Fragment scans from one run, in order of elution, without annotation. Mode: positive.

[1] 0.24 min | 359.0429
strong (>30%): 359.043
medium (5-30%): 199.991 204.024 269.047 301.037
weak (<5%): 80.948 96.924 114.891 132.002 146.015 232.888 255.034 257.046 270.049 283.030 301.004 315.051 316.047

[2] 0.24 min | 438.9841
strong (>30%): 403.007
medium (5-30%): 80.948 381.020 404.015
weak (<5%): 82.945 198.871 256.813 261.038

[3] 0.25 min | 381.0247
strong (>30%): 203.053 381.023
medium (5-30%): 80.947 90.979 191.049 196.863 199.990 200.860 204.055 208.056 208.956 221.068 269.051 337.656
weak (<5%): 200.041 201.823 294.923 337.034

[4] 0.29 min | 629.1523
strong (>30%): 337.062
medium (5-30%): 315.078 338.066 629.149

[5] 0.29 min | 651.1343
strong (>30%): 315.080 359.043
medium (5-30%): 269.048 316.084 360.044 651.139
weak (<5%): 203.051

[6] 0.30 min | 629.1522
strong (>30%): 337.061
medium (5-30%): 315.079 338.063 629.153

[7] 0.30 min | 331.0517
strong (>30%): 331.053
medium (5-30%): 181.069 183.043 243.066 269.043 287.056 305.065 306.066
weak (<5%): 142.015 150.021 150.971 164.927 203.038 214.035 219.045 232.900 279.072 286.897

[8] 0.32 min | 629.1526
strong (>30%): 337.061
medium (5-30%): 315.077 338.064 629.152
weak (<5%): 316.085 339.057

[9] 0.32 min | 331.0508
strong (>30%): 331.052
medium (5-30%): 181.065 225.051 241.052 245.040 251.036 261.076 269.044 287.055 305.065
weak (<5%): 124.007 149.062 151.051 195.042 197.054 209.169 243.061 244.065

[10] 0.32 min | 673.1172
strong (>30%): 315.079 337.060 673.116
medium (5-30%): 316.086 338.068 381.022 396.988 403.003 418.988
weak (<5%): 199.993 203.047 287.057 331.049 353.031 377.015 382.031 460.968 590.508

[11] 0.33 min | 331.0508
strong (>30%): 331.050
medium (5-30%): 225.053 287.057 305.063
weak (<5%): 133.038 150.985 155.050 174.046 203.048 207.044 217.016 227.031 229.151 243.067 261.076 269.043 288.050 306.062

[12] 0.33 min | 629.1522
strong (>30%): 337.062
medium (5-30%): 315.082 338.065 629.153

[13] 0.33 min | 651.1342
strong (>30%): 315.080 359.044
medium (5-30%): 316.083 360.048 651.139
weak (<5%): 199.988 204.024 269.048 317.092 361.061 376.006

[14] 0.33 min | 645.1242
strong (>30%): 353.031 645.116
medium (5-30%): 315.080 354.036 355.035 371.039
weak (<5%): 269.047 359.040 512.082

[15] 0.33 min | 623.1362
strong (>30%): 331.049 623.141
medium (5-30%): 267.928 287.057 305.067 315.082 332.048 333.048 336.954 337.058 349.056 393.969 413.978 477.988 539.902 540.007 541.015 558.022

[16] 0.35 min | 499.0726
strong (>30%): 331.045
medium (5-30%): 135.006 164.921 181.069 183.044 185.020 203.080 245.045 252.984 287.054 289.037 305.062 330.061 330.918 332.043 349.069 353.019 429.065

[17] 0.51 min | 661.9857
strong (>30%): 659.980
medium (5-30%): 203.055 315.084 316.088 336.881 369.004 381.029 393.970 404.839 406.024 446.984 478.972 480.966 482.944 520.483 560.981 621.864 622.033

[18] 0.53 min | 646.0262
strong (>30%): 644.015
medium (5-30%): 169.988 315.084 402.992 425.958 452.893 463.906 573.018
weak (<5%): 312.975 353.036 354.018 383.010 543.895 563.022 643.929

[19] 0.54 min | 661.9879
strong (>30%): 659.980
medium (5-30%): 315.078 375.005 403.023 450.998 452.047 490.795 491.923 506.917 521.008 568.874 602.951 622.060

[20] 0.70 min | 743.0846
strong (>30%): 644.006
medium (5-30%): 122.053 229.056 239.104 285.013 475.693 494.750 498.940 505.978 545.898 580.817 607.997 640.873 645.024 648.650 673.867 706.987

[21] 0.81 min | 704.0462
strong (>30%): 644.012
medium (5-30%): 80.952 643.935 645.009
weak (<5%): 84.079 163.034 376.975 519.862 537.989 566.903 574.859 598.916 644.348 685.993

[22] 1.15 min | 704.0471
strong (>30%): 644.009
medium (5-30%): 643.949 645.019
weak (<5%): 86.097 435.531 448.831 474.847 566.838 603.854 643.813 645.840 646.026

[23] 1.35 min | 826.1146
strong (>30%): 622.029
medium (5-30%): 188.069 205.101 354.935 371.009 376.744 621.952 623.032 770.036
weak (<5%): 206.097 378.741 624.025 637.015 643.999 692.931 697.076 737.290 747.035

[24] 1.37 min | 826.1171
strong (>30%): 188.069 622.032
medium (5-30%): 121.881 140.065 144.084 189.073 205.098 403.901 500.040 542.780 573.064 621.960 623.042 624.016 644.023 646.006 670.860 673.724

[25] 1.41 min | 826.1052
strong (>30%): 205.101 622.031
medium (5-30%): 143.071 188.068 206.104 249.067 368.988 426.003 451.734 556.972 575.000 612.920 620.609 622.440 622.503 623.013 661.813 696.476

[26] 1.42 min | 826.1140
strong (>30%): 622.029
medium (5-30%): 80.949 163.034 188.071 189.074 203.049 205.097 206.101 346.879 437.073 457.991 539.989 558.029 616.116 623.034 629.960 722.963 813.871

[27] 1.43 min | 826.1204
strong (>30%): 622.030
medium (5-30%): 188.068 205.095 206.056 206.102 236.905 249.052 290.921 430.972 527.075 617.072 623.036 644.011 695.307 702.503 721.952 773.048 796.625

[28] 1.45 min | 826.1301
strong (>30%): 622.026
medium (5-30%): 188.072 189.074 205.097 249.056 257.983 623.035 644.002 661.768
weak (<5%): 160.097 207.101 385.038 431.096 620.105 621.970 644.064 669.973 727.931

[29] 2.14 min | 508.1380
strong (>30%): 198.058
medium (5-30%): 136.076 138.036 168.102 180.046 181.046 199.062 208.069 246.956 254.061 274.922 297.102 310.988 313.094 324.892 340.932 425.132 458.937

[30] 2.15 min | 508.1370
strong (>30%): 198.058
medium (5-30%): 151.102 165.009 167.086 168.100 186.923 194.192 199.061 318.082 318.878 322.145 384.959 398.994 399.176 437.173 440.893 451.082 508.137

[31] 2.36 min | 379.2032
strong (>30%): 116.071 120.082
medium (5-30%): 86.100 203.098 204.108 232.988 237.134 244.975 298.907 299.165 315.151 316.179 321.675 324.017 328.664 335.918 370.196 370.697

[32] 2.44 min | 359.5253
strong (>30%): 120.080 210.124
medium (5-30%): 170.112 175.118 185.090 195.111 214.091 254.160 258.940 267.129 305.162 307.156 307.668 320.660 322.191 323.186 329.671 354.128

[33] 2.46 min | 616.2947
strong (>30%): 187.070 208.961 256.093 274.100 378.216 393.107 491.234 534.795 535.303 535.813 540.002 548.266 548.613 554.267 554.609 558.005 608.831 610.618

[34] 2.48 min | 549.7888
strong (>30%): 549.788
medium (5-30%): 110.070 130.052 169.076 175.119 188.090 255.155 296.145 306.128 324.140 339.128 392.111 489.240 512.418 521.817 531.513 537.757 541.282

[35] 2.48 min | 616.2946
strong (>30%): 162.050 188.961 244.922 274.115 289.946 329.918 378.219 389.131 413.977 414.953 455.983 540.003 554.276 554.787 572.143 597.018 610.246 616.291

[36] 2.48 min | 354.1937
strong (>30%): 120.081
medium (5-30%): 121.081 157.105 175.119 190.838 195.108 210.122 237.135 254.158 255.170 274.160 293.011 299.166 305.161 321.658 322.182 348.187
weak (<5%): 245.126

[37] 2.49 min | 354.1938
strong (>30%): 120.081 175.117 210.124 254.157 322.187
medium (5-30%): 121.083 157.112 158.095 190.094 195.113 209.135 217.134 237.136 305.159 321.673 347.197 348.194 348.858

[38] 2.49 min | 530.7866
strong (>30%): 530.787
medium (5-30%): 522.788
weak (<5%): 157.105 157.133 166.136 175.121 212.141 264.146 272.130 293.015 314.992 351.233 489.249 492.751 499.260 506.469 521.754 522.275

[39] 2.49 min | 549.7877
strong (>30%): 549.789
medium (5-30%): 87.100 102.055 138.066 169.075 229.123 234.977 271.173 296.155 316.115 398.812 402.976 414.884 428.869 497.189 514.892 540.777 548.281

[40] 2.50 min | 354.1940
strong (>30%): 120.081 195.113 210.126 254.160 322.189
medium (5-30%): 112.087 121.082 157.106 175.117 176.110 194.124 217.132 264.158 274.154 285.166 293.022 305.160 348.188

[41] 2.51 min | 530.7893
strong (>30%): 530.792
medium (5-30%): 175.122 227.127 452.728 522.267 528.741
weak (<5%): 116.071 158.114 272.030 292.122 354.094 363.201 371.964 412.005 438.906 448.940 462.848 478.277

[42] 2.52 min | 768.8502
strong (>30%): 768.851
medium (5-30%): 175.121 274.100 445.249 446.149 460.171 574.284 645.331 646.327 758.421 760.351
weak (<5%): 313.114 388.225 576.309 614.192 632.314 667.316 676.316

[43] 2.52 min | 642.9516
strong (>30%): 175.117 228.092 230.075 274.088 327.101 422.990 460.729 480.809 496.960 498.293 508.792 534.809 537.875 548.780 560.777 599.059 608.844 641.359

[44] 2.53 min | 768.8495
strong (>30%): 768.850
medium (5-30%): 187.071 331.125 445.247 574.295 632.211 645.330 646.333 758.418
weak (<5%): 145.047 175.118 256.093 274.104 388.232 460.168 675.816 676.313 759.840

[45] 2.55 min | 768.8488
strong (>30%): 768.849
medium (5-30%): 141.064 187.071 331.129 445.250 574.295 632.216 645.339 646.332 676.323 733.358 758.414 759.843
weak (<5%): 274.104 354.175 675.816 759.393 760.368

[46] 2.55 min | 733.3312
strong (>30%): 136.076 182.080 239.101 733.330
medium (5-30%): 185.057 193.098 203.068 240.107 240.129 242.078 244.091 389.137 440.176 441.180 445.254 497.165 574.291 645.343

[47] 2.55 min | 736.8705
strong (>30%): 136.077 182.082 239.101 733.335 733.836 734.328
medium (5-30%): 137.084 165.056 202.082 240.105 296.125 440.182 574.294 575.292 707.365 734.202 734.833 735.334

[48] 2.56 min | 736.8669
strong (>30%): 136.076 182.080 239.103 733.840
medium (5-30%): 165.056 172.070 193.097 202.083 242.076 259.102 268.137 389.127 440.179 712.558 719.158 733.337 734.325 735.176

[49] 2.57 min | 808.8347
strong (>30%): 808.835
medium (5-30%): 175.119 242.073 256.093 396.157 428.138 442.116 445.250 541.144 574.281 646.290 666.816 667.322 759.435 759.836 760.349 760.856 766.526

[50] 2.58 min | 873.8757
strong (>30%): 873.877
medium (5-30%): 143.044 169.062 185.107 270.157 273.119 292.107 352.169 405.188 497.198 568.759 740.275 753.258 753.363 791.737 821.575 849.415 865.347

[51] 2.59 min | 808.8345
strong (>30%): 808.838
medium (5-30%): 253.118 274.192 388.226 442.160 512.128 540.144 557.202 574.318 644.014 645.334 646.327 668.730 750.809 758.402 759.852 760.849 761.274

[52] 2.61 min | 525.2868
strong (>30%): 525.287
medium (5-30%): 120.078 155.083 159.089 271.037 298.935 348.111 356.988 369.861 380.890 399.059 434.934 443.424 480.883 508.141

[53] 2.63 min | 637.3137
strong (>30%): 157.135 185.129 634.896
medium (5-30%): 86.100 110.070 214.123 215.136 286.169 335.150 404.193 502.261 540.604 596.242 605.792 634.747 635.153 635.199 635.317

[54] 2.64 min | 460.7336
strong (>30%): 263.137 451.735
medium (5-30%): 158.104 166.087 169.058 182.067 210.142 226.165 264.144 330.161 334.681 350.162 364.244 376.933 396.245 417.854 424.230 458.226

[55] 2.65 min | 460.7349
strong (>30%): 263.140
medium (5-30%): 185.092 254.159 263.103 264.140 281.020 308.991 316.175 350.172 369.182 378.196 378.691 460.735
weak (<5%): 205.128 209.143 235.106 320.670 451.221

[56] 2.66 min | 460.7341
strong (>30%): 263.137
medium (5-30%): 120.079 185.096 264.139 278.891 320.663 321.174 329.672 330.170 332.167 350.178 355.189 357.059 369.144 369.697 370.201 375.084 456.235

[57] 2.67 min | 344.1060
strong (>30%): 344.107
medium (5-30%): 149.065 164.062 236.849 296.108 300.953 311.129 313.968 329.074
weak (<5%): 80.950 135.006 165.013 168.004 198.925 240.134 255.100 262.862 273.971

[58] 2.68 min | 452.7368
strong (>30%): 263.137
medium (5-30%): 157.096 195.148 237.136 239.086 264.144 302.151 312.665 321.676 350.204 356.202 361.191 361.701 370.200 408.231 436.315 443.740 452.732

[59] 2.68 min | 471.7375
strong (>30%): 86.097 132.104
medium (5-30%): 137.089 160.089 169.026 245.183 306.119 312.971 324.153 330.872 335.656 367.872 370.954 383.192 407.177 428.169 448.692 469.178

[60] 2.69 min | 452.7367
strong (>30%): 263.138
medium (5-30%): 120.082 264.142 350.177 361.190 370.205 370.701 435.331 443.732 452.737
weak (<5%): 157.104 237.137 255.168 263.107 313.166 321.676 408.236 444.229

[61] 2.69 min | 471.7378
strong (>30%): 86.098 132.100
medium (5-30%): 120.082 214.053 245.189 296.147 324.145 349.650 397.191 406.781 434.011 434.193 435.175 454.184 455.203 456.699 466.203 468.042

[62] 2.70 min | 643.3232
strong (>30%): 102.056 173.132 201.121 643.317
medium (5-30%): 136.075 174.130 287.123 365.193 401.198 525.770 545.838 549.139 572.296 577.279 579.320 580.199 630.621 640.169

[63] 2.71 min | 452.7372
strong (>30%): 263.138
medium (5-30%): 120.081 182.152 264.142 321.669 350.169 361.194 370.199 443.728 452.735
weak (<5%): 254.161 322.170 336.225 347.687 371.183 408.244 435.337 444.231

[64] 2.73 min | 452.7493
strong (>30%): 263.140
medium (5-30%): 115.091 116.071 175.123 210.174 218.135 245.130 254.147 255.162 264.146 312.668 313.176 347.205 350.166 381.114 402.722 407.240 409.223

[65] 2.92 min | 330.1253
strong (>30%): 328.110
medium (5-30%): 120.086 149.071 150.077 153.056 168.105 177.090 182.058 254.869 271.200 280.104 290.128 295.129 296.130 298.153 313.090 315.134 315.271

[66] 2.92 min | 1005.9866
strong (>30%): 1005.995
medium (5-30%): 367.134 381.305 563.295 652.829 664.350 692.676 731.797 731.833 809.890 811.877 845.762 891.828 902.687 906.161 918.636 984.945 994.740

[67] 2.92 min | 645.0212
strong (>30%): 294.916 295.836 337.815 348.888 364.883 378.836 390.164 408.818 424.826 456.884 476.802 489.183 538.840 555.104 569.840 576.931 588.935 616.776

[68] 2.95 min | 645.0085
strong (>30%): 153.066 252.989 334.898 337.060 443.224 564.845 568.919 587.233 641.977 645.009
medium (5-30%): 183.109 206.898 300.953 305.912 475.881 480.949 540.556 616.247

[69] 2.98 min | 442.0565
strong (>30%): 182.064
medium (5-30%): 151.099 183.065 184.058 201.056 218.003 249.125 283.125 284.991 297.145 308.997 320.891 360.958 362.100 364.102 400.932 439.036 442.053

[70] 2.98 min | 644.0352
strong (>30%): 182.901 269.071 295.010 306.849 314.892 326.825 326.986 420.833 424.983 433.206 466.892 482.494 484.887 538.896 545.070 572.839 595.341 619.090

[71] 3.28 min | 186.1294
strong (>30%): 127.093 163.115
medium (5-30%): 125.032 143.126 145.106 163.067 164.115 181.009 181.076 181.126 186.129
weak (<5%): 95.016 165.117

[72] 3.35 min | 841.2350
strong (>30%): 215.136 343.211
medium (5-30%): 101.075 144.068 168.070 187.143 257.123 348.195 478.281 574.864 617.271 690.368 704.397 734.866 739.682 786.432 795.203 837.585

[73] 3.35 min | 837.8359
strong (>30%): 215.138 343.208
medium (5-30%): 175.119 187.144 217.131 245.123 272.167 277.115 328.218 344.205 358.200 376.184 418.094 427.291 793.073 805.502 819.471 829.215

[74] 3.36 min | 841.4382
strong (>30%): 343.209 837.632
medium (5-30%): 187.143 203.120 215.140 216.144 233.169 240.098 251.117 272.167 328.221 344.210 345.209 427.291 803.485 837.841 838.031 838.451

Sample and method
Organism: Homo sapiens
Acquired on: maXis
Preparation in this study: Blood plasma untargeted LC-MS/MS on a maXis qTOF, positive mode.
Material: blood plasma
Time: 120 min after dosing
Treatment: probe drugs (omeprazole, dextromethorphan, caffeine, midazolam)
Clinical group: after antibiotics
Method: LC-MS/MS positive mode maXis
Project: INN - Drug Metabolism Blood
MassIVE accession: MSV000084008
